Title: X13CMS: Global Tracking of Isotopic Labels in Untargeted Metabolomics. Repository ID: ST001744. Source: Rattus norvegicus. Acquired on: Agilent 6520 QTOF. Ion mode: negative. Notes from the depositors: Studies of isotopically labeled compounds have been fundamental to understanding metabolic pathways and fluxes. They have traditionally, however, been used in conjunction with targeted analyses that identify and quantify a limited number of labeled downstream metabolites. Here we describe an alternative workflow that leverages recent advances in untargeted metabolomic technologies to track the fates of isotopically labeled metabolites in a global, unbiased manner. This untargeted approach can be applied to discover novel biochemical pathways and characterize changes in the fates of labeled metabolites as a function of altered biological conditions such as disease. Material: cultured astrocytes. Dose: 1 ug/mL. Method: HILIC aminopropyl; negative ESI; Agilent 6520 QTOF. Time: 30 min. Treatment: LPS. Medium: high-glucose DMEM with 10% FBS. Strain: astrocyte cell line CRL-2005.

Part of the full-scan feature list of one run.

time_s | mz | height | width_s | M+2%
921 | 1101.497 | 4.9e3 | 141 | -
921 | 1195.517 | 4.7e3 | 106 | -
921 | 1166.531 | 4.7e3 | 92 | -
921 | 1183.496 | 4.2e3 | 132 | -
921 | 703.004 | 3.0e3 | 77 | -
921 | 554.036 | 2.7e3 | 41 | -
921 | 1085.530 | 2.5e3 | 15 | -
922 | 307.026 | 1.1e4 | 207 | -
922 | 879.529 | 8.6e3 | 101 | -
922 | 1278.000 | 4.8e3 | 135 | -
922 | 1265.493 | 3.5e3 | 48 | -
922 | 1522.999 | 3.0e3 | 76 | -
922 | 1535.014 | 2.8e3 | 57 | -
922 | 1212.482 | 2.6e3 | 34 | -
922 | 1327.997 | 2.4e3 | 7 | -
922 | 1336.445 | 2.4e3 | 8 | -
923 | 1113.013 | 9.3e3 | 112 | -
923 | 1281.008 | 2.9e3 | 99 | -
923 | 1055.517 | 2.8e3 | 25 | -
923 | 1445.987 | 2.6e3 | 53 | -
923 | 499.054 | 2.5e3 | 8 | -
923 | 1475.982 | 2.4e3 | 21 | -
923 | 1437.999 | 2.3e3 | 10 | -
923 | 1551.993 | 2.3e3 | 8 | -
924 | 1154.017 | 8.0e3 | 106 | -
924 | 1154.516 | 5.0e3 | 106 | -
924 | 1294.977 | 4.1e3 | 165 | -
924 | 1301.002 | 3.6e3 | 74 | -
924 | 768.012 | 3.5e3 | 114 | -
924 | 839.017 | 3.4e3 | 55 | -
924 | 1359.532 | 2.8e3 | 12 | -
924 | 1295.493 | 2.5e3 | 8 | -
924 | 1022.014 | 2.5e3 | 11 | -
924 | 1355.998 | 2.3e3 | 7 | -
925 | 1002.533 | 8.5e3 | 93 | -
925 | 977.991 | 8.4e3 | 160 | -
925 | 826.509 | 5.8e3 | 128 | -
925 | 1371.023 | 5.1e3 | 101 | -
925 | 850.014 | 4.9e3 | 124 | -
925 | 973.014 | 4.5e3 | 102 | -
925 | 1289.535 | 3.5e3 | 24 | -
925 | 1486.987 | 2.8e3 | 43 | -
925 | 1498.988 | 2.5e3 | 14 | 102
926 | 984.998 | 9.0e3 | 181 | -
926 | 1059.993 | 8.3e3 | 143 | -
926 | 1043.532 | 8.0e3 | 97 | -
926 | 867.511 | 7.0e3 | 125 | -
926 | 1125.532 | 5.6e3 | 89 | -
926 | 932.016 | 4.8e3 | 117 | -
926 | 1330.017 | 4.6e3 | 110 | -
926 | 1359.001 | 4.5e3 | 108 | -
926 | 1178.013 | 3.3e3 | 85 | -
926 | 962.520 | 2.8e3 | 5 | -
926 | 1456.996 | 2.6e3 | 38 | -
926 | 1483.009 | 2.5e3 | 10 | -
927 | 961.532 | 9.2e3 | 98 | -
927 | 1155.013 | 5.8e3 | 112 | -
927 | 838.526 | 5.2e3 | 110 | -
927 | 1171.980 | 4.6e3 | 162 | -
927 | 1167.017 | 3.9e3 | 104 | -
927 | 504.976 | 3.4e3 | 16 | -
927 | 967.988 | 3.0e3 | 19 | -
927 | 802.974 | 2.8e3 | 7 | -
927 | 1211.004 | 2.6e3 | 37 | -
927 | 1302.006 | 2.5e3 | 19 | -
928 | 1264.996 | 7.7e3 | 132 | -
928 | 1208.026 | 5.0e3 | 104 | -
928 | 1060.496 | 4.9e3 | 136 | -
928 | 1249.007 | 4.1e3 | 125 | -
928 | 1400.004 | 3.6e3 | 114 | -
928 | 1446.974 | 2.8e3 | 13 | -
928 | 1256.993 | 2.6e3 | 13 | -
928 | 1212.470 | 2.6e3 | 6 | -
928 | 932.516 | 2.5e3 | 28 | -
928 | 1036.964 | 2.4e3 | 10 | -
929 | 949.514 | 8.0e3 | 107 | -
929 | 1183.995 | 7.1e3 | 138 | -
929 | 1277.005 | 5.8e3 | 114 | -
929 | 785.507 | 4.0e3 | 149 | -
929 | 1224.497 | 3.8e3 | 124 | -
929 | 1312.974 | 3.7e3 | 174 | -
929 | 1225.996 | 3.3e3 | 129 | -
929 | 1383.000 | 3.1e3 | 73 | -
929 | 1199.987 | 2.6e3 | 12 | -
930 | 1126.033 | 6.5e3 | 95 | -
930 | 1290.020 | 4.2e3 | 99 | -
930 | 1453.016 | 4.0e3 | 100 | -
930 | 1494.016 | 3.1e3 | 69 | -
930 | 1074.516 | 2.6e3 | 8 | -
930 | 1347.472 | 2.5e3 | 14 | -
930 | 1171.484 | 2.4e3 | 13 | -
930 | 1294.469 | 2.4e3 | 8 | -
930 | 1207.033 | 1.0e4 | 102 | -
930 | 1066.998 | 7.7e3 | 165 | -
930 | 1114.012 | 6.2e3 | 113 | -
930 | 1278.522 | 3.0e3 | 34 | -
930 | 1307.996 | 3.0e3 | 76 | -
930 | 973.516 | 3.0e3 | 28 | -
930 | 1321.003 | 2.9e3 | 68 | -
930 | 815.499 | 2.8e3 | 18 | -
